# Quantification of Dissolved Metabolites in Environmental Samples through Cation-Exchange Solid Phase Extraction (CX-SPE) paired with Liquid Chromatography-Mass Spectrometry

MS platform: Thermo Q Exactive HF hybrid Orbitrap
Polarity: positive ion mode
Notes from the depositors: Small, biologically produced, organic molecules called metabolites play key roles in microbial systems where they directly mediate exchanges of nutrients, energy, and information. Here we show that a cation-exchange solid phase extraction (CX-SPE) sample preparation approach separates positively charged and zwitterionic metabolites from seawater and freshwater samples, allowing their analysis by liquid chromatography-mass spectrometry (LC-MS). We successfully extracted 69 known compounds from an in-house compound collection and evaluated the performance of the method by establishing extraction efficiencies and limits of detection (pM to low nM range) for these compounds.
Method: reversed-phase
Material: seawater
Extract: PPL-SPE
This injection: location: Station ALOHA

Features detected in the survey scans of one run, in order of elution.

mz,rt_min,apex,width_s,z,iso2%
239.952,1.64,6.0e4,2,-,-
436.215,1.65,1.0e5,6,-,-
326.123,1.65,9.9e4,51,-,-
288.144,1.65,9.7e4,25,-,-
238.107,1.65,9.3e4,26,-,-
444.150,1.65,8.9e4,27,-,-
348.165,1.65,8.2e4,31,-,-
344.170,1.65,7.7e4,48,-,-
313.092,1.65,7.5e4,18,-,-
183.989,1.65,6.8e4,13,-,-
315.107,1.65,6.8e4,36,-,-
420.150,1.65,6.5e4,7,-,-
311.113,1.65,6.5e4,11,-,-
152.107,1.65,5.9e4,2,-,-
179.037,1.65,1.4e5,334,-,-
295.092,1.65,1.1e5,4,-,-
108.081,1.65,9.1e4,5,-,-
314.160,1.65,8.1e4,4,-,-
381.118,1.65,7.3e4,33,-,-
329.123,1.65,6.3e4,9,-,-
152.039,1.65,6.2e4,11,-,-
99.014,1.65,6.0e4,6,-,-
372.165,1.66,1.1e5,76,-,-
370.150,1.66,7.9e4,85,-,-
396.129,1.66,6.7e4,8,-,-
316.176,1.66,6.4e4,40,-,-
365.178,1.66,6.0e4,3,-,-
216.095,1.66,3.7e5,16,-,-
360.223,1.66,3.0e5,5,-,-
414.140,1.66,8.9e4,78,-,-
249.160,1.66,8.9e4,3,-,-
185.559,1.66,8.3e4,11,-,-
458.166,1.66,6.0e4,6,-,-
253.165,1.67,1.3e5,3,-,-
174.091,1.67,7.8e4,2,-,-
246.134,1.67,6.1e4,3,-,-
275.146,1.67,9.0e4,4,-,-
460.145,1.67,6.9e4,22,-,-
442.135,1.67,6.6e4,35,-,-
266.102,1.67,6.4e4,4,-,-
180.065,1.67,6.4e4,2,-,-
310.129,1.67,6.2e4,53,-,-
320.134,1.67,6.0e4,6,-,-
279.144,1.68,7.8e4,3,-,-
227.092,1.68,7.7e4,34,-,-
301.139,1.68,7.6e4,3,-,-
113.024,1.68,6.6e4,2,-,-
228.160,1.68,6.6e4,2,-,-
98.995,1.68,6.1e4,4,-,-
127.039,1.68,1.1e5,6,-,-
140.071,1.68,1.0e5,5,-,-
152.071,1.68,9.2e4,9,-,-
335.110,1.68,9.1e4,3,-,-
170.081,1.68,7.0e4,4,-,-
280.154,1.68,6.2e4,3,-,-
182.081,1.69,1.7e5,3,-,-
302.196,1.69,7.6e4,3,-,-
165.077,1.69,7.5e4,2,-,-
168.054,1.69,7.4e4,2,-,-
183.065,1.69,7.2e4,11,-,-
111.541,1.69,6.5e4,4,-,-
139.087,1.69,1.4e5,4,-,-
395.145,1.69,6.9e4,32,-,-
307.186,1.69,6.8e4,2,-,-
245.136,1.70,1.0e5,7,-,-
347.168,1.70,9.1e4,5,-,-
482.227,1.70,9.1e4,2,-,-
226.107,1.70,8.0e4,11,-,-
216.129,1.70,5.9e4,1,-,-
213.111,1.70,9.4e4,6,-,-
169.050,1.70,6.6e4,3,-,-
311.160,1.71,1.2e5,6,-,-
402.176,1.71,7.5e4,68,-,-
427.124,1.71,6.1e4,4,-,-
232.154,1.71,5.9e4,2,-,-
141.055,1.71,1.9e5,3,-,-
294.064,1.71,1.2e5,3,-,-
279.134,1.71,1.0e5,32,-,-
332.170,1.71,9.1e4,36,-,-
203.091,1.71,8.8e4,3,-,-
248.186,1.71,7.3e4,3,-,-
225.110,1.71,7.3e4,2,-,-
178.123,1.71,6.2e4,2,-,-
399.140,1.71,5.9e4,5,-,-
314.123,1.72,9.7e4,55,-,-
289.126,1.72,8.0e4,3,-,-
92.523,1.72,6.3e4,6,-,-
269.102,1.72,7.8e4,38,-,-
418.171,1.72,6.9e4,51,-,-
397.113,1.72,6.8e4,45,-,-
214.905,1.72,6.8e4,3,-,-
161.081,1.73,8.5e4,3,-,-
213.278,1.73,6.8e4,3,-,-
300.144,1.74,7.7e4,40,-,-
228.087,1.74,7.7e4,14,-,-
287.113,1.74,6.5e4,4,-,-
223.154,1.74,6.0e4,5,-,-
291.134,1.74,2.0e5,3,-,-
333.116,1.74,1.7e5,3,-,-
124.076,1.74,1.6e5,3,-,-
356.192,1.74,1.4e5,4,-,-
168.102,1.74,9.2e4,10,-,-
234.990,1.74,7.5e4,3,-,-
232.992,1.74,6.7e4,2,-,-
266.102,1.74,6.6e4,4,-,-
149.071,1.74,6.1e4,1,-,-
328.160,1.75,3.6e5,3,-,-
362.178,1.75,3.2e5,4,1,-
385.255,1.75,1.1e5,3,-,-
357.223,1.75,8.5e4,3,-,-
298.129,1.75,8.1e4,55,-,-
114.074,1.75,6.7e4,4,-,-
464.271,1.75,6.5e4,6,-,-
170.118,1.75,1.6e5,7,-,-
313.128,1.75,6.3e4,52,-,-
400.254,1.76,4.4e5,4,1,-
185.117,1.76,7.4e4,20,-,-
112.076,1.76,3.4e5,4,-,-
339.155,1.76,8.2e4,21,-,-
210.170,1.76,8.1e4,6,-,-
458.260,1.76,6.0e4,1,-,-
193.144,1.77,3.6e5,5,-,-
238.201,1.77,3.1e5,6,1,-
416.155,1.77,1.1e5,74,-,-
290.123,1.77,6.8e4,9,-,-
223.133,1.77,6.8e4,3,-,-
275.160,1.77,9.9e4,3,-,-
180.102,1.77,9.8e4,6,-,-
304.175,1.77,7.6e4,41,-,-
320.134,1.77,6.0e4,2,-,-
243.099,1.78,4.0e5,3,-,-
245.096,1.78,1.5e5,3,-,-
260.126,1.78,7.0e4,2,-,-
190.107,1.78,6.5e4,2,-,-
265.081,1.78,3.4e5,3,-,-
288.157,1.78,2.0e5,3,-,-
302.123,1.78,1.1e5,47,-,-
188.092,1.78,9.3e4,3,-,-
430.171,1.78,8.0e4,23,-,-
325.128,1.78,7.9e4,80,-,-
148.112,1.78,6.4e4,7,-,-
290.154,1.78,6.2e4,2,-,-
334.150,1.78,5.8e4,3,-,-
309.144,1.79,1.3e5,50,-,-
369.118,1.79,1.0e5,65,-,-
267.078,1.79,9.9e4,3,-,-
390.210,1.79,8.1e4,3,-,-
271.129,1.79,7.1e4,5,-,-
329.123,1.79,6.7e4,27,-,-
223.144,1.79,6.5e4,5,-,-
169.122,1.79,5.9e4,4,-,-
324.108,1.79,5.8e4,5,-,-
330.155,1.79,8.8e4,52,-,-
324.144,1.79,8.5e4,7,-,-
353.123,1.79,7.8e4,68,-,-
279.086,1.80,1.8e5,3,-,-
267.134,1.80,1.4e5,4,-,-
173.081,1.80,1.1e5,7,-,-
167.070,1.80,1.0e5,49,-,-
208.097,1.80,7.6e4,5,-,-
285.097,1.80,7.5e4,49,-,-
474.291,1.80,4.1e5,6,1,-
358.150,1.80,1.1e5,79,-,-
432.150,1.80,9.9e4,43,-,-
360.165,1.80,8.9e4,49,-,-
170.081,1.80,7.7e4,3,-,-
277.118,1.80,6.8e4,3,-,-
180.990,1.80,6.7e4,69,-,-
262.129,1.80,6.2e4,5,-,-
143.107,1.80,6.1e4,17,-,-
234.112,1.80,6.0e4,2,-,-
231.170,1.81,1.6e5,3,-,-
384.129,1.81,1.2e5,35,-,-
197.081,1.81,8.8e4,7,-,-
354.176,1.81,7.7e4,3,-,-
342.155,1.81,7.2e4,56,-,-
121.101,1.81,6.9e4,19,-,-
283.129,1.81,6.4e4,8,-,-
152.107,1.81,6.3e4,12,-,-
398.145,1.81,7.9e4,64,-,-
426.139,1.81,6.8e4,43,-,-
312.144,1.81,6.6e4,27,-,-
151.950,1.81,6.1e4,17,-,-
245.150,1.82,2.5e5,3,-,-
144.081,1.82,1.7e5,4,-,-
257.099,1.82,1.3e5,3,-,-
280.176,1.82,6.3e4,2,-,-
129.091,1.83,3.1e5,3,-,-
151.073,1.83,9.8e4,3,-,-
111.081,1.83,2.9e5,4,-,-
279.061,1.83,6.3e4,2,-,-
402.270,1.84,3.5e5,3,1,-
526.253,1.84,2.4e5,3,-,-
255.134,1.84,8.9e4,4,-,-
252.144,1.84,7.8e4,4,-,-
195.102,1.84,7.2e4,55,-,-
92.523,1.84,6.6e4,10,-,-
97.008,1.84,6.0e4,6,-,-
357.212,1.84,4.2e5,3,1,-
222.562,1.84,8.6e4,6,-,-
